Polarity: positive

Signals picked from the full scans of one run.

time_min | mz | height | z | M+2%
17.25 | 274.176 | 7.1e0 | - | -
17.26 | 531.388 | 2.6e1 | - | -
17.27 | 146.984 | 4.5e1 | - | -
17.27 | 575.419 | 2.4e1 | - | -
17.27 | 546.505 | 1.6e1 | - | -
17.28 | 579.569 | 1.7e1 | - | -
17.28 | 182.196 | 4.3e1 | - | -
17.28 | 684.215 | 3.0e1 | - | -
17.28 | 129.990 | 2.7e1 | - | -
17.28 | 217.106 | 2.5e1 | - | -
17.28 | 595.606 | 1.7e1 | - | -
17.28 | 551.568 | 9.1e0 | - | -
17.28 | 575.554 | 8.1e0 | - | -
17.29 | 158.970 | 2.1e1 | - | -
17.29 | 540.553 | 1.9e1 | 1 | -
17.29 | 414.267 | 1.2e1 | - | -
17.29 | 304.977 | 1.0e1 | - | -
17.30 | 215.127 | 2.4e1 | - | -
17.30 | 630.600 | 2.4e1 | - | -
17.30 | 555.583 | 1.5e1 | - | -
17.30 | 496.492 | 1.2e1 | - | -
17.30 | 572.513 | 1.0e1 | - | -
17.31 | 594.597 | 3.4e1 | - | -
17.31 | 582.594 | 2.9e1 | - | -
17.31 | 401.952 | 7.1e0 | - | -
17.32 | 531.403 | 3.3e1 | - | -
17.32 | 406.328 | 2.1e1 | - | -
17.32 | 704.714 | 1.2e1 | - | -
17.33 | 616.597 | 2.3e1 | - | -
17.33 | 493.445 | 1.1e1 | - | -
17.34 | 606.598 | 3.6e1 | - | -
17.34 | 634.621 | 2.4e1 | - | -
17.34 | 158.965 | 2.2e1 | - | -
17.34 | 623.632 | 1.6e1 | - | -
17.34 | 482.457 | 1.2e1 | - | -
17.34 | 259.147 | 1.1e1 | - | -
17.34 | 171.150 | 1.0e1 | - | -
17.34 | 532.496 | 9.7e0 | - | -
17.34 | 705.809 | 5.1e0 | - | -
17.35 | 615.568 | 1.3e1 | - | -
17.35 | 718.712 | 9.1e0 | - | -
17.35 | 620.463 | 6.1e0 | - | -
17.36 | 146.981 | 4.4e1 | - | -
17.36 | 622.640 | 2.6e1 | - | -
17.37 | 524.517 | 2.5e1 | - | -
17.37 | 229.146 | 1.6e1 | - | -
17.37 | 441.307 | 1.4e1 | - | -
17.38 | 352.362 | 4.9e1 | - | -
17.38 | 564.555 | 2.7e1 | - | -
17.38 | 621.448 | 1.7e1 | - | -
17.38 | 663.677 | 1.4e1 | - | -
17.39 | 538.546 | 2.4e1 | - | -
17.39 | 105.959 | 1.5e1 | - | -
17.39 | 124.086 | 1.3e1 | - | -
17.39 | 589.539 | 1.1e1 | - | -
17.39 | 520.486 | 1.8e1 | - | -
17.39 | 577.564 | 1.2e1 | - | -
17.39 | 407.340 | 8.1e0 | - | -
17.40 | 650.673 | 1.9e1 | - | -
17.40 | 157.087 | 5.1e0 | - | -
17.41 | 578.567 | 3.1e1 | - | -
17.41 | 129.986 | 1.8e1 | - | -
17.42 | 616.582 | 2.3e1 | - | -
17.43 | 606.605 | 3.8e1 | - | -
17.43 | 604.592 | 3.0e1 | - | -
17.43 | 594.592 | 2.9e1 | - | -
17.43 | 576.550 | 2.6e1 | - | -
17.43 | 102.094 | 1.8e1 | - | -
17.44 | 622.629 | 2.4e1 | - | -
17.44 | 399.317 | 1.8e1 | - | -
17.44 | 656.625 | 1.6e1 | - | -
17.44 | 567.580 | 1.0e1 | - | -
17.45 | 359.237 | 1.4e1 | - | -
17.45 | 575.437 | 1.2e1 | - | -
17.45 | 541.570 | 1.2e1 | - | -
17.45 | 632.623 | 2.7e1 | - | -
17.45 | 646.646 | 2.4e1 | - | -
17.45 | 147.938 | 1.6e1 | - | -
17.45 | 601.522 | 1.5e1 | - | -
17.45 | 563.542 | 1.3e1 | - | -
17.45 | 625.662 | 1.0e1 | - | -
17.46 | 592.579 | 3.5e1 | - | -
17.46 | 636.636 | 2.5e1 | - | -
17.46 | 568.578 | 2.1e1 | - | -
17.46 | 496.503 | 1.6e1 | - | -
17.46 | 663.665 | 9.6e0 | - | -
17.47 | 610.631 | 2.8e1 | - | -
17.47 | 105.955 | 1.2e1 | - | -
17.47 | 136.021 | 8.1e0 | - | -
17.47 | 484.491 | 8.1e0 | - | -
17.48 | 141.957 | 1.8e1 | - | -
17.49 | 606.596 | 3.2e1 | 1 | -
17.49 | 553.565 | 1.6e1 | - | -
17.50 | 522.506 | 2.2e1 | - | -
17.50 | 619.612 | 1.5e1 | - | -
17.50 | 583.603 | 1.1e1 | - | -
17.50 | 576.559 | 2.5e1 | - | -
17.50 | 660.629 | 2.1e1 | - | -
17.50 | 588.554 | 2.0e1 | - | -
17.50 | 609.607 | 1.7e1 | - | -
17.50 | 274.171 | 6.1e0 | - | -
17.50 | 569.842 | 5.1e0 | - | -
17.51 | 566.572 | 3.0e1 | - | -
17.51 | 578.564 | 2.7e1 | - | -
17.51 | 524.519 | 2.6e1 | - | -
17.51 | 102.085 | 1.1e1 | - | -
17.51 | 414.267 | 7.1e0 | - | -
17.52 | 580.585 | 3.0e1 | - | -
17.52 | 112.018 | 9.9e0 | - | -
17.52 | 441.308 | 9.1e0 | - | -
17.53 | 273.172 | 4.3e1 | - | -
17.53 | 552.557 | 3.2e1 | - | -
17.53 | 425.356 | 8.1e0 | - | -
17.54 | 630.585 | 2.3e1 | - | -
17.54 | 602.564 | 2.1e1 | - | -
17.54 | 243.127 | 5.1e0 | - | -
17.55 | 182.193 | 4.8e1 | - | -
17.55 | 592.586 | 3.0e1 | - | -
17.55 | 568.589 | 2.5e1 | - | -
17.55 | 504.433 | 6.1e0 | - | -
17.56 | 620.619 | 3.1e1 | - | -
17.56 | 634.650 | 2.3e1 | - | -
17.56 | 359.241 | 1.7e1 | - | -
17.56 | 612.563 | 1.5e1 | - | -
17.56 | 112.087 | 1.4e1 | - | -
17.56 | 618.601 | 2.5e1 | - | -
17.56 | 554.576 | 1.6e1 | - | -
17.56 | 171.148 | 5.1e0 | - | -
17.57 | 537.515 | 1.5e1 | - | -
17.57 | 605.590 | 1.1e1 | - | -
17.57 | 625.632 | 8.3e0 | - | -
17.57 | 621.435 | 5.7e0 | - | -
17.58 | 487.381 | 1.4e1 | - | -
17.58 | 388.857 | 7.1e0 | - | -
17.59 | 566.561 | 3.2e1 | - | -
17.59 | 173.082 | 1.0e1 | - | -
17.60 | 784.184 | 2.7e1 | - | -
17.60 | 414.276 | 1.1e1 | - | -
17.61 | 129.990 | 3.3e1 | - | -
17.61 | 232.018 | 2.0e1 | - | -
17.61 | 102.091 | 1.3e1 | - | -
17.61 | 600.549 | 1.1e1 | - | -
17.61 | 524.534 | 1.5e1 | - | -
17.61 | 549.512 | 1.3e1 | - | -
17.61 | 591.563 | 1.2e1 | - | -
17.61 | 393.303 | 9.1e0 | - | -
17.62 | 634.639 | 3.0e1 | - | -
17.62 | 618.593 | 2.3e1 | - | -
17.62 | 666.837 | 2.2e1 | - | -
17.63 | 634.879 | 3.7e1 | - | -
17.63 | 413.286 | 2.4e1 | - | -
17.64 | 536.518 | 2.4e1 | - | -
17.64 | 326.879 | 2.0e1 | - | -
17.64 | 339.344 | 1.4e1 | - | -
17.64 | 569.574 | 1.4e1 | - | -
17.64 | 492.464 | 6.1e0 | - | -
17.65 | 197.976 | 1.1e1 | - | -
17.65 | 877.862 | 1.1e1 | - | -
17.66 | 702.868 | 3.5e1 | - | -
17.66 | 469.926 | 3.4e1 | - | -
17.66 | 620.631 | 3.1e1 | - | -
17.66 | 530.845 | 2.2e1 | - | -
17.66 | 242.928 | 1.0e1 | - | -
17.66 | 648.657 | 2.5e1 | - | -
17.66 | 588.546 | 1.8e1 | - | -
17.66 | 651.663 | 1.1e1 | - | -
17.66 | 535.511 | 8.2e0 | - | -
17.66 | 501.881 | 6.1e0 | - | -
17.67 | 576.558 | 2.6e1 | - | -
17.67 | 561.503 | 1.1e1 | - | -
17.68 | 606.607 | 3.6e1 | - | -
17.68 | 624.656 | 2.2e1 | - | -
17.68 | 579.569 | 2.0e1 | - | -
17.69 | 362.928 | 3.6e1 | - | -
17.70 | 524.519 | 2.1e1 | - | -
17.70 | 615.578 | 1.3e1 | - | -
17.70 | 147.933 | 1.0e1 | - | -
17.71 | 609.469 | 2.8e1 | - | -
17.71 | 582.613 | 1.7e1 | - | -
17.71 | 645.614 | 1.7e1 | - | -
17.71 | 686.661 | 1.2e1 | - | -
17.71 | 185.120 | 8.1e0 | - | -
17.72 | 469.939 | 2.9e1 | - | -
17.72 | 642.599 | 1.2e1 | - | -
17.72 | 171.150 | 7.1e0 | - | -
17.72 | 492.455 | 6.1e0 | - | -
17.72 | 620.616 | 4.4e1 | - | -
17.72 | 634.618 | 2.9e1 | - | -
17.72 | 596.612 | 2.7e1 | - | -
17.72 | 129.990 | 2.4e1 | - | -
17.72 | 539.551 | 1.2e1 | - | -
17.72 | 656.618 | 1.1e1 | - | -
17.72 | 543.475 | 7.1e0 | - | -
17.73 | 522.501 | 1.6e1 | - | -
17.74 | 590.562 | 3.3e1 | - | -
17.74 | 592.595 | 3.3e1 | - | -
17.74 | 552.553 | 3.1e1 | 1 | -
17.74 | 508.493 | 1.6e1 | - | -
17.74 | 548.536 | 1.6e1 | - | -
17.74 | 570.597 | 1.1e1 | - | -
